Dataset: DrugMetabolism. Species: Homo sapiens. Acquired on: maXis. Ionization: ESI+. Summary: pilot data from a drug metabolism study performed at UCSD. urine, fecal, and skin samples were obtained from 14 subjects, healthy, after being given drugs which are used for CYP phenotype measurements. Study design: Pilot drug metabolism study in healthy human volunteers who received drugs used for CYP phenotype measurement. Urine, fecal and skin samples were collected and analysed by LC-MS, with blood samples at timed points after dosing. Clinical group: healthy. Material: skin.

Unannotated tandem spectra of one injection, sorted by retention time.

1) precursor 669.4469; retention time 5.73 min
101.0927 = 3%
115.0719 = 4%
171.0988 = 4%
185.1135 = 3%
189.1097 = 3%
198.0090 = 2%
227.1268 = 5%
229.1313 = 2%
231.1670 = 3%
241.2126 = 4%
259.8502 = 2%
273.6978 = 2%
325.1982 = 3%
365.1357 = 8%
397.2194 = 6%
398.2234 = 2%
415.2324 = 4%
416.2532 = 3%
437.2852 = 4%
459.3246 = 5%
483.3665 = 4%
621.4131 = 3%
633.4915 = 2%
654.4629 = 2%
666.4788 = 7%
666.6530 = 4%
666.7635 = 3%
666.9681 = 7%
667.0785 = 7%
667.4579 = 15%
667.5999 = 2%
667.7850 = 16%
669.4473 = 100%

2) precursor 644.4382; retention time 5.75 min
81.0250 = 34%
87.0387 = 63%
89.0571 = 19%
99.0774 = 34%
101.0917 = 15%
108.0821 = 22%
115.0695 = 41%
117.0884 = 72%
137.0995 = 12%
157.1188 = 14%
166.1247 = 31%
171.0951 = 14%
175.1311 = 62%
177.1203 = 15%
186.1208 = 13%
200.1209 = 49%
203.1235 = 28%
204.1500 = 18%
215.1383 = 12%
229.1423 = 30%
233.1731 = 33%
253.2168 = 12%
261.1724 = 25%
283.2647 = 12%
309.2316 = 30%
417.2598 = 13%
447.2942 = 12%
458.2864 = 12%
505.3374 = 12%
583.4370 = 13%
641.4639 = 23%
641.5298 = 13%
641.9760 = 14%
642.4633 = 24%
642.5092 = 16%
644.4453 = 100%

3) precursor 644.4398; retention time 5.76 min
81.0240 = 21%
87.0395 = 100%
99.0768 = 12%
101.0942 = 20%
108.0816 = 40%
117.0890 = 54%
137.1047 = 46%
157.1185 = 25%
166.1238 = 16%
175.1327 = 47%
185.1159 = 12%
195.1488 = 15%
200.1197 = 64%
203.1272 = 44%
204.1260 = 11%
204.1526 = 11%
229.1411 = 31%
233.1768 = 41%
244.1659 = 21%
251.1889 = 8%
258.1638 = 21%
261.1710 = 15%
287.1835 = 17%
287.6874 = 11%
291.1982 = 10%
345.2218 = 9%
359.2007 = 10%
417.2545 = 10%
425.3055 = 9%
533.3398 = 11%
619.4144 = 8%
641.4007 = 10%
641.4647 = 37%
641.5430 = 9%
642.4671 = 19%
644.4478 = 79%

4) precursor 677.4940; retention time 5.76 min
87.0400 = 15%
89.0572 = 19%
101.0909 = 10%
108.0823 = 31%
115.0710 = 19%
117.0874 = 79%
137.1051 = 10%
138.1101 = 7%
157.1219 = 19%
175.1321 = 69%
175.2095 = 8%
177.1096 = 10%
195.1482 = 11%
204.1544 = 30%
217.1906 = 14%
233.1400 = 9%
233.1753 = 40%
241.2140 = 8%
255.2355 = 7%
262.1972 = 23%
269.2507 = 14%
281.2474 = 19%
291.2173 = 16%
311.2941 = 7%
328.2022 = 7%
337.1052 = 38%
349.2546 = 12%
365.1380 = 100%
366.1387 = 25%
407.2932 = 8%
425.3089 = 8%
674.4342 = 17%
674.5168 = 10%
675.4968 = 32%

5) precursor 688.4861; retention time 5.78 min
81.0265 = 32%
87.0439 = 12%
99.0771 = 21%
115.0720 = 12%
117.0888 = 61%
157.1027 = 26%
157.1205 = 15%
175.1315 = 51%
185.1170 = 15%
186.1241 = 100%
215.1443 = 79%
233.1762 = 30%
244.1638 = 59%
273.1866 = 45%
281.2447 = 20%
291.2209 = 20%
302.2078 = 12%
302.7154 = 14%
303.2175 = 11%
313.2057 = 16%
331.2186 = 24%
387.2376 = 11%
389.2509 = 30%
390.2491 = 12%
447.2988 = 24%
448.2913 = 13%
505.3335 = 32%
545.3611 = 11%
563.3840 = 19%
619.3770 = 11%
621.4139 = 11%
622.4165 = 21%
679.4609 = 16%
685.4800 = 22%
686.4539 = 11%

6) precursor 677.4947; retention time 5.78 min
81.0635 = 7%
87.0371 = 14%
99.0764 = 30%
101.0939 = 10%
108.0815 = 53%
115.0731 = 13%
117.0883 = 100%
118.0943 = 22%
133.0887 = 10%
137.1030 = 76%
157.1215 = 25%
159.1355 = 13%
166.1264 = 49%
173.1147 = 8%
175.1312 = 98%
195.1482 = 21%
204.1535 = 57%
224.1719 = 8%
233.1727 = 61%
241.2149 = 14%
262.1964 = 26%
281.2460 = 12%
282.2519 = 7%
291.2133 = 35%
309.2256 = 15%
337.1038 = 30%
349.2622 = 7%
358.2646 = 7%
365.1372 = 60%
365.1812 = 9%
366.1402 = 23%
541.3994 = 11%
675.3626 = 9%
675.4581 = 22%
675.5074 = 14%
675.9233 = 9%

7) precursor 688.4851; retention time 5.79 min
81.0265 = 21%
99.0768 = 46%
115.0730 = 22%
117.0882 = 100%
157.1013 = 56%
175.1313 = 63%
176.1407 = 17%
185.1142 = 32%
186.1236 = 93%
206.1371 = 16%
215.1448 = 90%
233.1738 = 66%
241.2164 = 11%
244.1665 = 57%
273.1867 = 51%
281.2499 = 16%
291.2181 = 27%
302.2073 = 33%
302.7113 = 13%
313.2005 = 14%
331.2202 = 26%
331.7270 = 15%
349.2542 = 15%
389.2505 = 40%
429.2844 = 16%
447.2956 = 46%
505.3343 = 39%
563.3837 = 27%
564.3754 = 18%
621.4190 = 32%
622.4219 = 14%
661.4490 = 11%
679.4739 = 13%
686.4454 = 55%
686.9482 = 20%
688.4923 = 18%

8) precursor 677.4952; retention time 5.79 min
79.0596 = 5%
87.0376 = 8%
99.0772 = 31%
101.0907 = 13%
108.0817 = 69%
115.0705 = 26%
117.0879 = 100%
118.0908 = 12%
137.1044 = 81%
157.1187 = 26%
159.1351 = 10%
166.1259 = 19%
175.1315 = 97%
176.1356 = 8%
195.1493 = 20%
204.1551 = 48%
215.1646 = 5%
224.1727 = 10%
233.1736 = 93%
234.1752 = 13%
262.1953 = 38%
289.1927 = 5%
291.2172 = 32%
320.2303 = 6%
337.1065 = 23%
349.2581 = 5%
365.1337 = 46%
366.1371 = 8%
367.2702 = 12%
425.3068 = 10%
465.3397 = 6%
541.3964 = 6%
657.4769 = 5%
674.4782 = 7%
674.9441 = 6%
675.4561 = 16%

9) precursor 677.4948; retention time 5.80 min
87.0398 = 21%
99.0759 = 14%
101.0930 = 13%
108.0829 = 63%
115.0715 = 33%
117.0881 = 67%
118.0913 = 6%
137.1056 = 56%
157.1200 = 14%
158.1238 = 6%
166.1252 = 40%
175.1320 = 100%
176.1351 = 14%
195.1472 = 21%
204.1530 = 68%
224.1649 = 8%
231.1588 = 7%
233.1738 = 78%
234.1762 = 7%
241.2130 = 5%
262.1969 = 32%
289.1947 = 6%
291.2166 = 24%
291.7175 = 6%
292.2280 = 5%
309.2316 = 6%
337.1054 = 12%
347.2405 = 6%
365.1395 = 41%
366.1375 = 8%
367.2687 = 9%
368.2687 = 8%
425.3071 = 11%
426.3186 = 5%
483.3517 = 6%
675.4573 = 12%

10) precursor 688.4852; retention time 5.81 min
81.0261 = 14%
99.0762 = 12%
101.0920 = 8%
115.0718 = 11%
117.0880 = 33%
157.1019 = 19%
157.1159 = 13%
159.1357 = 6%
175.1322 = 27%
177.1096 = 5%
185.1142 = 10%
186.1242 = 54%
206.1388 = 7%
214.1361 = 8%
215.1455 = 36%
233.1751 = 22%
244.1671 = 31%
255.1577 = 5%
272.1759 = 5%
273.1880 = 22%
291.2173 = 9%
302.2080 = 14%
313.1905 = 5%
331.2287 = 11%
389.2505 = 17%
445.2745 = 5%
447.2953 = 21%
448.2946 = 5%
503.3239 = 9%
505.3344 = 14%
563.3785 = 14%
621.4195 = 14%
679.4537 = 9%
680.4662 = 8%
686.4523 = 100%
686.9511 = 61%

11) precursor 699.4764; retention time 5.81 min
101.0903 = 1%
117.0882 = 2%
144.0719 = 1%
157.1009 = 1%
175.1310 = 3%
186.1217 = 1%
188.0946 = 1%
215.1441 = 2%
244.1653 = 2%
273.1882 = 2%
302.2097 = 1%
311.1884 = 1%
331.2232 = 1%
331.7246 = 1%
371.2390 = 1%
389.2493 = 1%
447.2866 = 1%
505.3205 = 1%
563.3843 = 1%
621.4412 = 1%
677.4401 = 1%
688.4761 = 1%
688.9894 = 1%
696.1278 = 2%
696.4608 = 3%
696.7852 = 2%
696.9936 = 2%
697.1244 = 2%
697.4223 = 1%
697.4833 = 2%
697.5594 = 3%
697.5989 = 1%
699.4752 = 100%

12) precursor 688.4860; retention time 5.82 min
81.0258 = 12%
99.0761 = 18%
101.0909 = 8%
115.0720 = 26%
117.0877 = 47%
157.1031 = 34%
175.1310 = 29%
177.1167 = 7%
185.1151 = 10%
186.1233 = 69%
206.1397 = 11%
214.1352 = 7%
215.1447 = 58%
233.1739 = 17%
243.1587 = 10%
244.1668 = 43%
273.1888 = 29%
291.2125 = 9%
302.2102 = 22%
302.7103 = 7%
331.2252 = 10%
387.2370 = 6%
389.2527 = 24%
429.2885 = 6%
445.2780 = 10%
447.2950 = 29%
448.2984 = 7%
503.3192 = 9%
505.3363 = 22%
563.3775 = 18%
564.3784 = 6%
621.4208 = 15%
679.4637 = 9%
680.4614 = 9%
686.4497 = 100%
686.9515 = 78%

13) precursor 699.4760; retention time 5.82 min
81.0266 = 1%
101.0937 = 1%
117.0891 = 2%
157.1046 = 1%
175.1319 = 1%
177.1146 = 1%
186.1248 = 1%
215.1450 = 1%
233.1723 = 1%
244.1635 = 1%
273.1957 = 1%
302.2123 = 1%
311.2106 = 1%
331.2283 = 1%
389.2462 = 1%
486.3562 = 1%
487.3387 = 1%
505.3406 = 1%
688.4844 = 1%
688.9826 = 1%
696.0004 = 1%
696.1213 = 2%
696.4531 = 2%
696.5668 = 1%
696.7896 = 1%
696.9938 = 2%
697.1316 = 1%
697.4938 = 2%
697.5583 = 3%
697.9650 = 1%
699.4770 = 100%

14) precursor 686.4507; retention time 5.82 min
81.0265 = 14%
99.0775 = 14%
101.0939 = 19%
115.0717 = 39%
117.0880 = 65%
157.1010 = 26%
157.1191 = 20%
175.1308 = 31%
185.1154 = 42%
186.1245 = 84%
206.1389 = 10%
214.1355 = 23%
215.1454 = 56%
233.1765 = 25%
244.1655 = 46%
273.1853 = 41%
291.2151 = 15%
302.2070 = 29%
313.2027 = 11%
331.2138 = 14%
387.2406 = 19%
389.2535 = 39%
445.2821 = 12%
447.2924 = 44%
503.3213 = 16%
505.3326 = 27%
561.3629 = 11%
563.3812 = 32%
564.3882 = 9%
621.4185 = 22%
622.4201 = 11%
679.4591 = 17%
682.9737 = 11%
683.9734 = 22%
684.4700 = 21%
686.4531 = 100%

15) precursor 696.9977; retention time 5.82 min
99.0779 = 54%
117.0901 = 54%
175.1307 = 35%
186.1232 = 71%
206.1360 = 28%
213.1932 = 27%
243.1557 = 30%
273.1897 = 48%
273.6955 = 46%
281.2459 = 32%
291.2184 = 42%
302.2156 = 37%
302.7135 = 32%
389.2492 = 58%
389.7743 = 52%
423.3658 = 30%
447.2977 = 29%
563.3710 = 28%
677.4415 = 36%
688.9897 = 33%
693.5186 = 43%
694.6188 = 34%
694.9426 = 65%
695.4301 = 93%
696.9961 = 100%

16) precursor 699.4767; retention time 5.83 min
115.0740 = 2%
117.0896 = 1%
157.0988 = 1%
175.1304 = 2%
186.1221 = 1%
197.1120 = 1%
215.1446 = 2%
233.1715 = 2%
244.1695 = 2%
273.1887 = 3%
274.1643 = 1%
274.1922 = 1%
331.2170 = 1%
337.1046 = 1%
387.2329 = 1%
417.2915 = 1%
447.2878 = 1%
503.3185 = 1%
563.3819 = 1%
679.4634 = 2%
681.5166 = 1%
688.9948 = 1%
696.1276 = 3%
696.3961 = 1%
696.4460 = 2%
696.5704 = 1%
696.7892 = 2%
697.0005 = 3%
697.1262 = 1%
697.4763 = 2%
697.5259 = 2%
697.5810 = 2%
697.9609 = 2%
699.4757 = 100%

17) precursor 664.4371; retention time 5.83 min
87.0390 = 3%
101.0921 = 2%
117.0872 = 8%
133.0838 = 2%
175.1336 = 5%
255.1575 = 2%
281.2432 = 2%
311.2900 = 2%
325.2144 = 2%
325.2673 = 2%
331.1709 = 2%
361.0468 = 2%
365.1410 = 4%
409.7803 = 2%
414.8322 = 2%
429.2835 = 2%
438.2819 = 2%
439.2804 = 2%
461.2802 = 2%
468.3091 = 3%
626.8867 = 2%
643.4409 = 2%
653.9415 = 2%
660.9560 = 13%
661.3953 = 5%
661.4648 = 17%
661.8865 = 4%
661.9701 = 4%
662.4513 = 10%
662.7438 = 2%
664.4396 = 100%

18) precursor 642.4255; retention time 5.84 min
79.0586 = 2%
83.0798 = 2%
87.0381 = 4%
89.0559 = 5%
101.0539 = 4%
101.0929 = 3%
102.0632 = 3%
108.0884 = 6%
115.0716 = 4%
117.0877 = 14%
118.0921 = 4%
133.0821 = 6%
137.1033 = 4%
163.1108 = 2%
166.1219 = 3%
175.1314 = 9%
197.1192 = 3%
217.1053 = 3%
233.1757 = 4%
265.1604 = 3%
273.1841 = 2%
281.2448 = 2%
297.2747 = 2%
325.1978 = 8%
337.1026 = 13%
338.1015 = 3%
353.2105 = 2%
624.4904 = 3%
631.4639 = 2%
638.4418 = 2%
638.9534 = 8%
639.4482 = 8%
639.8906 = 3%
639.9482 = 7%
640.4545 = 6%
642.4246 = 100%

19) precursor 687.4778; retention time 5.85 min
81.0269 = 16%
101.0922 = 17%
115.0738 = 48%
117.0878 = 45%
156.0932 = 16%
157.1023 = 17%
157.1176 = 24%
175.1316 = 41%
185.1150 = 67%
186.1224 = 40%
214.1364 = 44%
215.1427 = 24%
231.1609 = 13%
233.1742 = 34%
243.1579 = 27%
244.1648 = 27%
272.1781 = 19%
273.1905 = 27%
289.1956 = 15%
291.2124 = 14%
301.1979 = 14%
311.1893 = 16%
313.2015 = 11%
387.2371 = 22%
389.2542 = 15%
445.2772 = 20%
447.2944 = 27%
503.3190 = 18%
505.3318 = 18%
561.3569 = 14%
563.3789 = 21%
683.9833 = 17%
684.4553 = 100%
684.9546 = 52%
685.4604 = 34%
685.9587 = 19%

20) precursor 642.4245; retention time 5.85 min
87.0402 = 8%
89.0555 = 5%
99.0765 = 3%
101.0529 = 3%
108.0828 = 18%
115.0694 = 3%
117.0869 = 21%
118.0899 = 5%
133.0832 = 13%
137.1061 = 6%
144.0766 = 3%
157.1220 = 4%
166.0849 = 3%
166.1270 = 5%
175.1304 = 12%
177.1165 = 3%
204.1578 = 5%
217.1027 = 4%
228.1621 = 2%
229.1460 = 3%
233.1752 = 8%
279.2133 = 2%
291.1870 = 3%
325.1968 = 19%
326.2027 = 3%
337.1008 = 9%
338.1082 = 6%
377.3273 = 2%
391.3036 = 3%
631.4286 = 3%
638.9468 = 22%
639.4606 = 24%
639.5266 = 3%
639.9587 = 10%
640.4384 = 10%
642.4240 = 100%

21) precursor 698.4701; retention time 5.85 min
117.0847 = 4%
161.1321 = 2%
173.1345 = 2%
175.1313 = 2%
185.1141 = 5%
186.1281 = 3%
192.1061 = 2%
254.1413 = 3%
283.2569 = 2%
291.2177 = 2%
302.2070 = 2%
307.2647 = 2%
331.2260 = 2%
337.1096 = 2%
447.3096 = 2%
679.0595 = 2%
679.4594 = 2%
695.4137 = 6%
695.4956 = 5%
695.5633 = 4%
695.9934 = 3%
696.1177 = 10%
696.4008 = 6%
696.4983 = 6%
696.5751 = 4%
696.7811 = 6%
698.4671 = 100%

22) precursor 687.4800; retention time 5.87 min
89.0510 = 3%
99.0773 = 8%
115.0723 = 6%
117.0851 = 8%
156.0958 = 6%
157.1007 = 5%
185.1154 = 16%
186.1218 = 8%
214.1369 = 12%
215.1458 = 11%
231.1598 = 5%
243.1642 = 5%
244.1670 = 10%
272.1764 = 9%
295.0098 = 9%
297.0252 = 4%
311.1840 = 6%
313.0190 = 7%
315.0294 = 4%
369.0815 = 5%
369.2243 = 5%
371.0956 = 4%
387.2263 = 5%
389.2431 = 3%
425.1431 = 5%
445.2711 = 6%
447.3034 = 4%
561.3565 = 3%
621.4251 = 3%
683.4550 = 4%
683.9726 = 5%
684.4518 = 100%
684.9559 = 90%
685.4593 = 55%
685.5285 = 9%
685.9568 = 11%

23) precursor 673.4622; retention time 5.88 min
81.0250 = 44%
87.0385 = 75%
99.0766 = 30%
108.0861 = 20%
115.0720 = 56%
117.0896 = 57%
145.0867 = 15%
157.1216 = 27%
175.1318 = 54%
200.1207 = 100%
203.1292 = 32%
215.1496 = 30%
229.1449 = 36%
233.1730 = 44%
234.1796 = 16%
241.2136 = 35%
244.1636 = 13%
258.1608 = 31%
261.1733 = 19%
264.1825 = 13%
265.1369 = 16%
287.1834 = 24%
291.2142 = 13%
341.1934 = 19%
399.2290 = 14%
415.2361 = 17%
417.2451 = 27%
418.2598 = 15%
447.2861 = 16%
475.2975 = 21%
563.3871 = 14%
591.3843 = 13%
670.4474 = 19%
670.4911 = 27%
671.4703 = 43%
671.5037 = 53%

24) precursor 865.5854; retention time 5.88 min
133.0863 = 2%
175.1317 = 1%
177.1082 = 2%
188.1035 = 1%
215.1432 = 1%
227.2045 = 4%
255.2328 = 13%
256.2335 = 3%
283.2608 = 4%
285.2840 = 1%
291.2356 = 1%
309.1391 = 1%
311.2970 = 2%
333.1910 = 2%
334.2002 = 1%
375.1948 = 1%
382.7495 = 1%
391.2857 = 1%
396.3232 = 1%
427.3758 = 2%
428.3759 = 1%
439.3559 = 4%
440.3606 = 2%
460.2309 = 1%
566.4413 = 1%
705.3508 = 1%
861.5121 = 3%
861.6354 = 3%
862.3056 = 1%
862.5454 = 4%
862.5944 = 4%
863.1052 = 7%
863.6077 = 18%
863.8656 = 1%
865.5846 = 100%

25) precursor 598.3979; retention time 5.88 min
83.0806 = 3%
89.0567 = 3%
101.0552 = 3%
111.1196 = 3%
131.0696 = 3%
135.1103 = 4%
144.0667 = 4%
170.1101 = 3%
175.1028 = 4%
177.1084 = 4%
188.1259 = 4%
193.1570 = 4%
201.1687 = 3%
217.2048 = 3%
221.1416 = 4%
227.1985 = 4%
271.1298 = 5%
273.1947 = 4%
279.2349 = 4%
311.2500 = 4%
336.7610 = 3%
357.3589 = 3%
409.3492 = 6%
423.2988 = 3%
479.7441 = 4%
516.3148 = 4%
583.4537 = 4%
583.6021 = 3%
587.4103 = 3%
595.3992 = 5%
595.4405 = 5%
595.4849 = 11%
595.9545 = 4%
596.4023 = 4%
596.4919 = 6%
598.4004 = 100%

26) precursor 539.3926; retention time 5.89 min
85.0950 = 1%
95.0814 = 1%
102.0921 = 1%
115.0745 = 1%
119.8763 = 1%
144.0735 = 1%
145.0629 = 1%
177.1265 = 1%
193.1562 = 1%
207.1041 = 1%
229.2173 = 1%
237.0737 = 1%
239.2332 = 1%
264.2704 = 1%
266.2797 = 1%
271.1744 = 1%
274.1955 = 1%
281.2999 = 1%
282.2932 = 2%
306.3018 = 1%
316.1261 = 1%
341.1587 = 1%
365.1714 = 1%
368.3264 = 1%
393.3421 = 2%
441.3349 = 1%
451.0310 = 1%
469.2615 = 1%
477.9816 = 1%
518.4439 = 1%
536.4454 = 1%
536.6095 = 1%
536.8568 = 1%
537.3821 = 1%
537.5162 = 1%
539.3922 = 100%

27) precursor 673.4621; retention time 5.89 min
81.0248 = 39%
87.0384 = 60%
99.0761 = 60%
101.0902 = 24%
102.0637 = 21%
108.0823 = 33%
115.0702 = 25%
117.0877 = 45%
157.0987 = 19%
175.1310 = 77%
186.1212 = 32%
200.1198 = 100%
203.1284 = 27%
206.1415 = 24%
215.1567 = 30%
229.1415 = 71%
233.1808 = 22%
241.2113 = 20%
258.1584 = 45%
261.1677 = 22%
273.1930 = 19%
287.1795 = 53%
291.2127 = 24%
316.7076 = 19%
319.2152 = 22%
341.1939 = 24%
359.2001 = 24%
417.2424 = 26%
447.2782 = 19%
475.2955 = 22%
533.3615 = 20%
670.4734 = 26%
671.4596 = 36%
671.5095 = 89%
671.7578 = 27%
673.4711 = 28%

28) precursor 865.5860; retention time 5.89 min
89.0532 = 1%
99.1138 = 1%
101.0906 = 2%
117.0856 = 2%
133.0835 = 4%
166.1274 = 2%
167.0544 = 1%
177.1139 = 3%
215.0836 = 1%
220.8923 = 1%
227.1969 = 5%
235.1138 = 2%
253.2193 = 2%
255.2313 = 21%
256.2359 = 3%
283.2617 = 3%
331.1737 = 2%
347.2697 = 2%
377.2157 = 1%
413.2609 = 2%
421.2369 = 2%
456.3603 = 1%
681.6143 = 2%
712.4250 = 1%
790.5275 = 2%
861.2460 = 1%
861.4880 = 2%
861.5380 = 6%
861.6253 = 5%
862.4979 = 4%
862.5474 = 8%
862.6160 = 3%
863.0992 = 17%
863.6059 = 26%
863.7062 = 2%
865.5854 = 100%

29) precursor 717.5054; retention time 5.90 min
87.0363 = 13%
99.0767 = 16%
101.0905 = 18%
108.0838 = 19%
117.0880 = 89%
157.1064 = 24%
159.1384 = 11%
175.1305 = 100%
177.1174 = 16%
186.1210 = 76%
215.1458 = 46%
233.1732 = 42%
243.1533 = 11%
244.1649 = 54%
264.1795 = 11%
273.1886 = 15%
302.2135 = 19%
302.7072 = 19%
313.1992 = 22%
325.1982 = 17%
331.2152 = 15%
389.2529 = 44%
447.2978 = 30%
467.3520 = 12%
504.3416 = 14%
505.3397 = 16%
506.3431 = 12%
563.3789 = 29%
564.3797 = 11%
621.4139 = 14%
623.4296 = 11%
713.5876 = 11%
714.5368 = 25%
715.5206 = 64%
715.5776 = 18%
717.4964 = 85%

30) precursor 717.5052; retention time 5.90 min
81.0272 = 18%
87.0410 = 7%
99.0765 = 21%
101.0925 = 11%
115.0721 = 8%
117.0879 = 71%
118.0907 = 7%
157.1005 = 15%
157.1229 = 14%
175.1307 = 38%
186.1233 = 100%
215.1443 = 43%
233.1743 = 24%
243.1600 = 8%
244.1666 = 47%
273.1873 = 40%
274.1921 = 7%
291.2147 = 10%
302.2065 = 20%
302.7053 = 16%
303.2163 = 8%
331.2206 = 15%
371.2413 = 10%
387.2353 = 9%
389.2514 = 35%
447.2921 = 20%
448.2996 = 7%
503.3263 = 12%
505.3358 = 20%
506.3364 = 8%
563.3741 = 24%
564.3857 = 9%
621.4196 = 11%
679.4559 = 8%
715.5208 = 27%
717.4973 = 45%

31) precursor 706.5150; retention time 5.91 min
87.0399 = 25%
99.0778 = 23%
101.0932 = 16%
108.0832 = 58%
115.0712 = 32%
116.0752 = 11%
117.0886 = 88%
137.1045 = 48%
157.1225 = 10%
159.1408 = 10%
166.1250 = 50%
173.1147 = 12%
175.1317 = 99%
176.1366 = 9%
195.1517 = 9%
204.1550 = 46%
215.1689 = 12%
233.1746 = 100%
234.1756 = 8%
262.1960 = 57%
291.2201 = 23%
320.2373 = 12%
337.1049 = 30%
349.2577 = 15%
365.1377 = 38%
367.2668 = 8%
407.2996 = 13%
425.3076 = 16%
702.4547 = 12%
702.9514 = 78%
703.4583 = 51%
703.5266 = 8%
703.9642 = 13%
704.4308 = 13%
704.4897 = 25%
704.9944 = 22%

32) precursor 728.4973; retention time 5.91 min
81.0244 = 1%
87.0396 = 1%
89.0570 = 1%
117.0894 = 2%
157.1027 = 1%
173.1171 = 1%
215.1481 = 3%
233.1725 = 1%
302.2100 = 1%
331.2302 = 1%
337.1036 = 25%
338.1107 = 3%
340.2375 = 1%
371.2365 = 1%
389.2548 = 2%
564.3903 = 1%
619.3923 = 1%
679.4600 = 1%
717.5022 = 2%
724.4727 = 4%
724.5684 = 1%
724.9673 = 15%
725.4011 = 3%
725.4713 = 11%
725.5612 = 1%
725.6500 = 1%
725.9254 = 1%
725.9863 = 5%
726.0192 = 5%
726.5116 = 5%
726.5760 = 1%
728.4962 = 100%

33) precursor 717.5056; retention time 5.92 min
81.0262 = 24%
99.0754 = 33%
101.0907 = 15%
115.0722 = 36%
117.0893 = 63%
157.1024 = 25%
157.1185 = 16%
175.1317 = 56%
177.1154 = 9%
185.1140 = 16%
186.1228 = 100%
206.1389 = 11%
215.1449 = 75%
233.1730 = 30%
235.1621 = 10%
244.1658 = 56%
273.1863 = 63%
291.2173 = 12%
302.2079 = 33%
313.1953 = 13%
331.2271 = 21%
360.2484 = 18%
387.2380 = 10%
389.2521 = 52%
447.2901 = 45%
448.2973 = 15%
505.3340 = 25%
561.3586 = 10%
563.3823 = 30%
564.3782 = 12%
621.4137 = 27%
622.4199 = 15%
679.4561 = 24%
680.4673 = 11%
715.5247 = 21%
717.4980 = 52%

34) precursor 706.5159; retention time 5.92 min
87.0414 = 11%
99.0769 = 30%
101.0928 = 31%
108.0821 = 59%
115.0717 = 33%
117.0887 = 84%
137.1043 = 62%
146.1087 = 15%
157.1210 = 31%
166.1254 = 46%
173.1196 = 7%
175.1307 = 100%
176.1346 = 17%
195.1458 = 12%
204.1533 = 69%
224.1683 = 13%
231.1630 = 6%
233.1752 = 92%
262.1924 = 35%
291.2179 = 34%
291.7159 = 10%
309.2286 = 13%
337.1080 = 7%
365.1375 = 23%
367.2705 = 15%
425.3120 = 13%
465.3444 = 6%
483.3514 = 10%
541.4021 = 6%
702.4473 = 6%
702.9539 = 46%
703.4561 = 37%
703.5428 = 6%
703.9483 = 7%
704.4888 = 19%
704.9897 = 11%

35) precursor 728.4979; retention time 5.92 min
87.0375 = 1%
89.0578 = 1%
99.0765 = 1%
117.0886 = 2%
135.1156 = 1%
157.1025 = 1%
175.1284 = 1%
186.1231 = 2%
215.1451 = 3%
233.1745 = 2%
244.1638 = 2%
273.1874 = 1%
302.2071 = 1%
331.2284 = 1%
331.7307 = 1%
337.1039 = 4%
338.1201 = 1%
389.2722 = 1%
389.3632 = 1%
415.3608 = 1%
447.3002 = 1%
505.3408 = 2%
563.3751 = 1%
564.3840 = 1%
724.4680 = 5%
724.5401 = 1%
724.9642 = 10%
725.4694 = 7%
725.5633 = 1%
725.9703 = 2%
726.0211 = 4%
726.4711 = 2%
726.5309 = 3%
728.4952 = 100%

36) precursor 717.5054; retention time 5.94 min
81.0273 = 28%
99.0765 = 18%
101.0918 = 22%
115.0714 = 27%
117.0874 = 59%
157.1013 = 46%
157.1179 = 27%
175.1319 = 48%
185.1152 = 29%
186.1233 = 100%
206.1402 = 15%
215.1450 = 61%
233.1755 = 46%
235.1602 = 12%
244.1656 = 60%
273.1848 = 56%
291.2158 = 13%
302.2108 = 31%
313.1989 = 13%
331.2313 = 15%
360.2506 = 13%
389.2512 = 49%
390.2585 = 13%
445.2751 = 13%
447.2932 = 40%
503.3168 = 15%
505.3335 = 36%
506.3398 = 13%
561.3646 = 13%
563.3781 = 34%
564.3829 = 18%
619.4001 = 13%
621.4213 = 32%
679.4627 = 33%
715.5194 = 15%
717.4946 = 47%

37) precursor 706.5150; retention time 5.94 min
87.0392 = 23%
99.0762 = 16%
101.0912 = 14%
108.0819 = 56%
115.0714 = 30%
117.0880 = 70%
118.0928 = 6%
137.1042 = 53%
157.1216 = 29%
166.1263 = 61%
173.1170 = 6%
175.1316 = 100%
195.1474 = 19%
204.1544 = 54%
215.1612 = 9%
224.1715 = 7%
231.1641 = 7%
233.1746 = 83%
234.1773 = 9%
262.1967 = 29%
291.2169 = 30%
291.7198 = 7%
309.2263 = 9%
320.2357 = 13%
349.2586 = 12%
365.1354 = 17%
366.1447 = 7%
367.2709 = 10%
425.3083 = 14%
483.3543 = 8%
702.4518 = 6%
702.9568 = 41%
703.4597 = 33%
703.5212 = 8%
703.9637 = 7%
704.5101 = 7%

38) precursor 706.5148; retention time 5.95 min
87.0401 = 15%
99.0776 = 22%
101.0923 = 15%
108.0820 = 68%
115.0717 = 42%
117.0884 = 69%
118.0894 = 6%
133.0842 = 6%
137.1052 = 57%
146.1107 = 10%
157.1190 = 18%
159.1346 = 11%
166.1262 = 51%
175.1315 = 100%
176.1352 = 9%
195.1493 = 31%
204.1529 = 56%
224.1725 = 10%
231.1622 = 6%
233.1750 = 76%
234.1778 = 9%
251.1859 = 10%
262.1945 = 29%
291.2172 = 28%
291.7188 = 7%
309.2280 = 11%
349.2615 = 9%
365.1357 = 11%
367.2651 = 9%
425.3109 = 10%
483.3546 = 9%
702.4446 = 6%
702.9540 = 23%
703.4581 = 19%
703.9550 = 8%
704.4930 = 8%

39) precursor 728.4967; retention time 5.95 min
101.0939 = 1%
108.0826 = 1%
117.0900 = 1%
157.1003 = 2%
175.1338 = 1%
186.1259 = 1%
215.1434 = 1%
233.1767 = 1%
244.1633 = 1%
267.2332 = 1%
272.1796 = 1%
273.1879 = 1%
302.2103 = 2%
331.2268 = 1%
389.2498 = 2%
413.3000 = 1%
447.2847 = 1%
505.3427 = 1%
563.3754 = 1%
677.4437 = 1%
679.4616 = 1%
718.0101 = 1%
724.4698 = 1%
724.9663 = 4%
725.4602 = 2%
725.5786 = 1%
725.7986 = 1%
726.0163 = 2%
726.4513 = 1%
726.5211 = 4%
726.5924 = 1%
728.4960 = 100%

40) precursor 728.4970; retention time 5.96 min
81.0273 = 1%
87.0432 = 1%
101.0938 = 1%
115.0722 = 1%
117.0876 = 2%
155.0987 = 1%
175.1308 = 2%
214.1391 = 1%
215.1469 = 2%
233.1734 = 2%
244.1660 = 2%
267.2309 = 2%
272.1772 = 1%
273.1914 = 2%
302.2077 = 1%
331.2105 = 1%
337.2368 = 1%
389.2546 = 1%
447.3021 = 2%
505.3307 = 1%
563.3843 = 1%
621.4211 = 1%
679.4614 = 2%
724.4653 = 1%
724.5670 = 1%
724.9644 = 2%
725.0094 = 1%
725.4753 = 2%
725.5121 = 2%
725.9684 = 1%
726.0167 = 6%
726.0801 = 1%
726.4180 = 1%
726.5109 = 4%
726.9850 = 2%
728.4960 = 100%
